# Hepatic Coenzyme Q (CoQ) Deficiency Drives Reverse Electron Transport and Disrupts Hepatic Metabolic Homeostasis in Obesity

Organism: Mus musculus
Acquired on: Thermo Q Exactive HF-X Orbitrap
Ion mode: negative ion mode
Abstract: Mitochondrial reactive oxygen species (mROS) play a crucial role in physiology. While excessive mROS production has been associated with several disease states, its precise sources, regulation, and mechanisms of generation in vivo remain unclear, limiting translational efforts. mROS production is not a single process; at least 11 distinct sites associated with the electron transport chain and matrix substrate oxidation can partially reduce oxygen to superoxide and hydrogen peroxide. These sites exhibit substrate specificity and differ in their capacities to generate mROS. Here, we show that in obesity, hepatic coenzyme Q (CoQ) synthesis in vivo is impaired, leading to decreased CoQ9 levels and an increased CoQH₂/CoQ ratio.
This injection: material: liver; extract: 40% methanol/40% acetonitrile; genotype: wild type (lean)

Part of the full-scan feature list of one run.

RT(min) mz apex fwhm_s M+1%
2.95 159.870 2.9e4 16 -
2.98 204.971 5.4e4 10 -
3.02 180.943 4.6e4 34 -
3.02 251.839 2.4e4 34 -
3.02 182.922 2.3e4 16 -
3.04 140.987 3.6e4 19 -
3.07 178.945 1.1e5 35 -
3.07 176.984 6.7e4 35 -
3.07 236.005 2.1e4 31 -
3.07 258.987 1.4e4 29 -
3.07 246.849 1.3e4 31 -
3.09 256.996 1.0e5 36 -
3.09 246.981 8.4e4 34 -
3.09 374.993 6.1e4 42 -
3.09 421.002 3.6e4 31 17
3.09 362.960 2.9e4 31 -
3.09 132.896 2.7e4 9 -
3.09 486.974 2.5e4 31 -
3.09 346.929 2.5e4 34 -
3.09 201.855 2.2e4 29 -
3.09 175.996 1.7e4 91 -
3.09 217.062 1.6e4 17 -
3.09 164.929 1.5e4 83 -
3.09 386.921 1.4e4 27 -
3.09 416.976 1.3e4 31 -
3.09 236.992 1.3e4 46 -
3.11 181.010 1.0e5 36 -
3.11 338.999 7.3e4 31 -
3.11 387.026 2.8e4 76 -
3.11 233.031 2.4e4 30 -
3.11 352.946 2.4e4 27 -
3.11 162.960 2.0e4 31 -
3.11 332.982 1.8e4 36 -
3.11 444.963 1.8e4 29 -
3.11 414.985 1.6e4 35 -
3.11 428.932 1.6e4 31 -
3.11 304.918 1.5e4 29 -
3.13 252.970 1.9e4 39 -
3.13 149.046 1.5e4 8 -
3.13 125.025 1.4e4 8 -
3.15 203.854 1.5e4 29 -
3.18 204.971 6.9e4 24 -
3.18 127.001 3.8e4 84 -
3.18 349.202 2.3e4 11 -
3.18 283.029 1.4e4 40 -
3.20 160.908 7.1e4 33 -
3.20 263.013 4.2e4 29 -
3.20 270.943 3.9e4 29 -
3.20 141.047 3.8e4 38 -
3.20 368.977 2.3e4 29 -
3.20 188.940 2.1e4 27 -
3.20 216.924 2.0e4 25 -
3.20 182.940 1.6e4 32 -
3.20 256.809 1.4e4 24 -
3.22 322.968 4.6e4 34 -
3.22 254.961 2.7e4 29 -
3.22 280.957 2.7e4 29 -
3.22 255.771 1.6e4 33 -
3.22 184.919 1.6e4 35 -
3.24 249.841 1.6e5 31 -
3.24 114.921 1.1e5 35 -
3.24 114.920 7.7e4 33 -
3.24 238.757 5.4e4 19 -
3.24 181.917 4.3e4 25 -
3.24 286.974 4.1e4 29 -
3.24 345.016 3.9e4 29 -
3.24 116.918 3.8e4 31 -
3.24 273.886 3.0e4 27 -
3.24 240.964 2.9e4 35 -
3.24 100.986 2.2e4 28 -
3.24 456.996 2.1e4 77 -
3.24 98.907 1.9e4 28 -
3.26 162.042 3.5e4 8 -
3.26 331.192 1.8e4 8 -
3.26 84.009 1.6e4 73 -
3.29 253.093 3.4e4 8 -
3.29 141.048 2.3e4 7 -
3.29 193.072 1.8e4 8 -
3.29 144.976 1.7e4 30 -
3.29 216.946 1.4e4 11 -
3.29 192.879 1.3e4 16 -
3.31 76.970 1.0e5 35 -
3.31 381.009 9.6e4 40 15
3.31 404.971 3.4e4 29 -
3.31 349.077 3.1e4 7 -
3.31 135.031 1.6e4 5 -
3.33 182.922 3.4e4 29 -
3.33 333.207 1.9e4 8 -
3.33 175.025 1.6e4 5 -
3.35 96.976 2.5e4 30 -
3.38 300.010 2.8e4 85 -
3.38 159.887 1.8e4 24 -
3.38 163.025 1.5e4 19 -
3.40 158.911 1.3e5 6 -
3.40 137.918 3.5e4 24 -
3.40 89.039 3.2e4 5 -
3.40 428.112 2.8e4 10 -
3.42 89.039 6.0e4 4 -
3.42 350.999 3.8e4 15 -
3.42 173.009 3.8e4 13 -
3.42 284.821 2.6e4 7 -
3.42 262.990 1.9e4 15 -
3.42 139.916 1.5e4 20 -
3.42 308.988 1.5e4 15 -
3.44 190.918 1.6e5 11 -
3.44 89.009 8.6e4 4 -
3.44 210.968 8.0e4 13 -
3.44 299.900 5.8e4 13 -
3.44 286.819 2.7e4 7 -
3.44 226.985 1.5e4 14 -
3.47 129.017 1.3e5 15 -
3.47 329.911 8.5e4 9 -
3.47 242.976 7.1e4 8 -
3.47 331.909 6.8e4 8 -
3.47 146.983 6.4e4 15 -
3.47 411.020 6.1e4 12 -
3.47 145.051 5.9e4 8 -
3.47 171.947 5.5e4 15 -
3.47 301.898 4.5e4 13 -
3.47 212.966 3.9e4 12 -
3.47 148.980 2.4e4 12 -
3.47 405.003 1.7e4 12 -
3.47 298.974 1.5e4 15 -
3.47 333.907 1.4e4 8 -
3.49 329.017 1.2e5 12 8
3.49 87.009 1.2e5 9 -
3.49 277.024 1.1e5 8 -
3.49 221.012 1.0e5 8 -
3.49 241.031 8.1e4 9 -
3.49 313.052 7.4e4 7 -
3.49 359.027 6.4e4 9 -
3.49 209.929 6.3e4 11 -
3.49 389.038 6.2e4 7 -
3.49 186.993 5.6e4 11 -
3.49 243.968 5.4e4 8 -
3.49 283.041 5.2e4 8 -
3.49 307.035 5.0e4 7 -
3.49 335.034 4.7e4 11 -
3.49 186.046 4.7e4 8 -
3.49 441.030 4.1e4 8 -
3.49 193.010 3.7e4 12 -
3.49 179.056 3.7e4 7 -
3.49 365.044 3.4e4 8 -
3.49 471.041 2.9e4 7 -
3.49 307.003 2.7e4 9 -
3.49 493.023 2.7e4 12 -
3.49 395.055 2.5e4 7 -
3.49 501.051 2.4e4 5 -
3.49 231.036 2.2e4 9 -
3.49 88.817 2.1e4 5 -
3.49 89.233 2.1e4 5 -
3.49 417.037 2.0e4 12 -
3.49 148.991 1.9e4 11 -
3.49 281.849 1.9e4 11 -
3.49 221.004 1.8e4 5 -
3.49 419.048 1.7e4 5 -
3.49 238.985 1.7e4 7 -
3.49 389.006 1.6e4 9 -
3.49 180.813 1.5e4 37 -
3.49 276.135 1.3e4 9 -
3.51 179.955 7.5e4 9 -
3.51 253.031 7.5e4 12 -
3.51 152.023 4.3e4 7 -
3.51 215.054 4.3e4 9 -
3.51 366.980 4.0e4 5 -
3.51 263.040 4.0e4 7 -
3.51 185.043 3.8e4 9 -
3.51 302.980 3.7e4 5 -
3.51 174.002 3.3e4 12 -
3.51 211.928 2.3e4 11 -
3.51 245.002 2.2e4 8 -
3.51 235.014 2.0e4 8 -
3.51 523.033 1.8e4 8 -
3.51 144.982 1.6e4 11 -
3.51 447.047 1.6e4 8 -
3.51 419.016 1.6e4 7 -
3.53 364.981 8.6e4 5 -
3.53 89.070 7.4e4 11 -
3.53 252.920 4.7e4 8 -
3.53 108.020 3.1e4 5 -
3.53 89.018 2.6e4 11 -
3.53 205.003 2.5e4 14 -
3.53 150.019 2.1e4 8 -
3.53 346.823 1.7e4 11 -
3.53 180.813 1.7e4 49 -
3.53 320.988 1.6e4 9 -
3.53 185.012 1.5e4 15 -
3.56 211.020 8.7e4 13 -
3.56 268.996 4.6e4 15 -
3.56 89.010 3.9e4 11 -
3.56 275.013 3.1e4 15 -
3.56 272.969 2.6e4 8 -
3.56 276.992 2.2e4 15 -
3.56 358.995 2.1e4 9 -
3.56 339.855 2.0e4 8 -
3.56 337.858 1.9e4 7 -
3.56 293.023 1.9e4 15 -
3.56 433.002 1.9e4 15 -
3.56 89.035 1.9e4 8 -
3.56 374.960 1.7e4 15 -
3.56 88.994 1.6e4 12 -
3.56 233.002 1.6e4 15 -
3.56 234.981 1.6e4 11 -
3.56 216.971 1.6e4 12 -
3.56 190.994 1.5e4 14 -
3.56 316.984 1.4e4 12 -
3.58 348.821 2.5e4 8 -
3.58 357.016 1.5e4 15 -
3.63 253.093 1.8e4 7 -
3.63 202.988 1.5e4 77 -
3.65 199.038 3.4e4 8 -
3.65 98.907 2.3e4 38 -
3.67 130.051 1.6e5 8 -
3.67 158.910 1.5e5 12 -
3.67 88.041 4.1e4 8 -
3.67 414.985 1.4e4 36 -
3.69 156.991 9.4e4 91 -
3.69 242.078 5.7e4 8 -
3.69 180.943 4.2e4 23 -
3.69 421.002 3.4e4 38 -
3.69 251.839 2.4e4 40 -
3.69 416.976 1.8e4 24 -
3.69 119.062 1.6e4 42 -
3.69 146.966 1.3e4 65 -
3.71 254.961 2.7e4 43 -
3.71 486.974 2.1e4 36 -
3.74 183.016 6.4e4 8 -
3.74 105.955 5.5e4 78 -
3.74 285.086 2.8e4 8 -
3.74 134.895 2.5e4 48 -
3.76 256.996 9.7e4 45 8
3.76 305.023 8.6e4 81 -
3.76 302.055 8.0e4 7 -
3.76 338.999 6.6e4 40 9
3.76 116.973 5.6e4 41 -
3.76 328.985 4.5e4 47 -
3.76 182.922 4.4e4 23 -
3.76 232.979 3.9e4 50 -
3.76 174.955 3.7e4 50 -
3.76 250.923 3.2e4 8 -
3.76 201.855 2.1e4 38 -
3.76 410.988 1.9e4 46 -
3.76 258.987 1.5e4 41 -
3.78 179.919 1.0e5 45 -
3.78 463.013 3.3e4 36 -
3.78 141.078 1.9e4 28 -
3.83 180.924 1.1e5 66 -
3.83 160.908 6.5e4 38 -
3.83 140.986 4.3e4 31 -
3.83 141.108 2.4e4 9 -
3.83 134.951 1.7e4 9 -
3.83 132.952 1.6e4 9 -
3.85 246.075 1.6e5 8 11
3.85 114.920 7.1e4 38 -
3.85 147.045 4.2e4 8 -
3.85 116.918 4.0e4 38 -
3.85 140.925 3.9e4 9 -
3.85 92.977 3.7e4 42 -
3.85 204.064 3.1e4 8 -
3.85 134.780 2.5e4 9 -
3.85 132.784 2.4e4 11 -
3.85 322.061 1.9e4 5 -
3.85 328.078 1.8e4 7 -
3.85 163.088 1.6e4 165 -
3.85 94.975 1.5e4 38 -
3.85 141.110 1.3e4 19 -
3.87 216.924 1.8e4 38 -
3.87 222.030 1.6e4 7 -
3.91 140.956 1.7e4 42 -
3.91 332.660 1.5e4 12 -
3.91 199.038 1.5e4 8 -
3.94 111.020 2.8e4 9 -
3.94 155.010 2.2e4 9 -
3.94 132.841 1.6e4 24 -
3.94 153.031 1.5e4 11 -
3.98 263.013 4.4e4 42 -
3.98 273.886 3.5e4 40 -
3.98 345.016 3.2e4 40 -
3.98 135.929 2.1e4 98 -
3.98 195.045 2.0e4 5 -
3.98 444.963 1.6e4 44 -
4.00 282.085 3.8e4 8 -
4.00 214.070 2.4e4 10 -
4.00 149.046 1.7e4 10 -
4.00 224.024 1.6e4 44 -
4.02 158.910 1.6e5 17 -
4.02 249.841 1.3e5 77 -
4.02 114.921 1.2e5 37 -
4.02 170.080 5.2e4 11 -
4.02 288.077 5.2e4 10 -
4.02 137.918 4.6e4 37 -
4.02 181.917 4.3e4 41 -
4.02 182.922 3.9e4 21 -
4.02 283.164 3.7e4 7 -
4.02 138.965 3.5e4 78 -
4.02 294.094 3.2e4 11 -
4.02 159.887 3.2e4 37 -
4.02 252.083 2.8e4 9 -
4.02 188.046 2.3e4 11 -
4.02 370.080 2.1e4 10 -
4.02 203.854 2.1e4 40 -
4.02 318.055 1.5e4 9 -
4.02 328.069 1.4e4 10 -
4.02 410.072 1.3e4 7 -
4.05 160.062 1.3e5 7 -
4.05 136.967 7.6e4 41 -
4.05 134.837 2.7e4 15 -
4.05 130.060 1.7e4 7 -
4.05 141.079 1.6e4 21 -
4.05 164.058 1.4e4 9 -
4.08 132.896 2.0e4 18 -
4.08 139.916 1.7e4 34 -
4.08 130.114 1.4e4 10 -
4.10 180.943 3.5e4 18 -
4.10 140.987 3.5e4 30 -
4.10 130.051 2.1e4 6 -
4.13 238.757 4.2e4 37 -
4.13 74.025 3.6e4 7 -
4.13 236.953 2.6e4 85 -
4.15 157.012 4.3e4 7 -
4.15 404.193 2.5e4 6 -
4.15 411.123 1.4e4 7 -
4.17 180.943 2.7e4 6 -
4.17 215.104 1.5e4 13 -
4.19 102.020 1.4e4 16 -
4.22 176.984 7.7e4 51 -
4.22 198.966 1.4e4 47 -
4.24 281.928 1.5e5 6 -
4.24 322.968 4.8e4 44 -
4.24 183.029 4.4e4 6 -
4.24 96.020 4.0e4 6 -
4.24 204.014 1.9e4 7 -
4.26 270.943 1.2e5 10 -
4.26 246.981 1.1e5 46 5
4.26 310.935 6.9e4 9 -
4.26 286.974 6.2e4 44 -
4.26 280.957 5.0e4 11 -
4.26 240.964 4.0e4 46 -
4.26 352.946 3.9e4 16 -
4.26 346.929 3.9e4 13 -
4.26 304.918 3.4e4 10 -
4.26 362.960 3.1e4 44 -
4.26 392.938 2.5e4 11 -
4.26 370.890 2.3e4 9 -
4.26 368.977 2.3e4 43 -
4.26 386.921 2.1e4 14 -
4.26 428.932 2.1e4 13 -
4.26 434.949 1.7e4 11 -
4.26 458.910 1.4e4 7 -
4.26 220.945 1.4e4 9 -
4.26 468.924 1.3e4 9 -
4.29 188.940 1.3e5 9 -
4.29 132.982 1.2e5 9 -
4.29 162.960 1.1e5 9 -
4.29 228.932 9.9e4 9 -
4.29 150.017 9.9e4 6 -
4.29 100.986 7.7e4 9 -
4.29 90.971 5.9e4 9 -
4.29 163.025 5.3e4 7 -
4.29 210.039 4.5e4 6 -
4.29 294.904 4.3e4 9 -
4.29 217.083 4.2e4 6 -
4.29 376.907 3.6e4 7 -
4.29 142.996 3.6e4 44 -
4.29 154.018 3.5e4 6 -
4.29 198.954 3.0e4 7 -
4.29 264.926 3.0e4 9 -
4.29 144.976 2.7e4 16 -
4.29 334.896 2.6e4 7 -
4.29 182.989 2.4e4 10 -
4.29 173.009 1.9e4 26 -
4.29 416.899 1.8e4 7 -
4.29 103.004 1.5e4 13 -
4.29 400.868 1.5e4 6 -
4.29 173.082 1.4e4 12 -
4.31 116.035 8.3e4 8 -
4.31 114.902 7.6e4 9 -
4.31 203.835 7.5e4 13 -
4.31 205.833 6.4e4 9 -
4.31 165.034 6.0e4 8 -
4.31 143.916 5.3e4 24 -
4.31 232.925 4.5e4 49 -
4.31 98.025 3.8e4 8 -
4.31 74.025 3.4e4 6 -
4.31 116.900 3.1e4 9 -
4.31 195.906 3.0e4 86 -
4.31 206.031 2.8e4 9 -
4.31 116.899 2.3e4 9 -
4.31 168.028 2.3e4 8 -
4.31 134.973 2.2e4 17 -
4.31 207.830 2.1e4 10 -
4.31 302.001 2.0e4 6 -
4.31 320.063 1.7e4 6 -
4.31 272.883 1.6e4 23 -
4.31 164.978 1.5e4 7 -
4.34 155.046 8.4e4 6 -
4.34 129.019 7.0e4 53 -
4.34 237.092 7.0e4 7 -
4.34 269.964 6.4e4 6 -
4.34 204.088 4.5e4 7 -
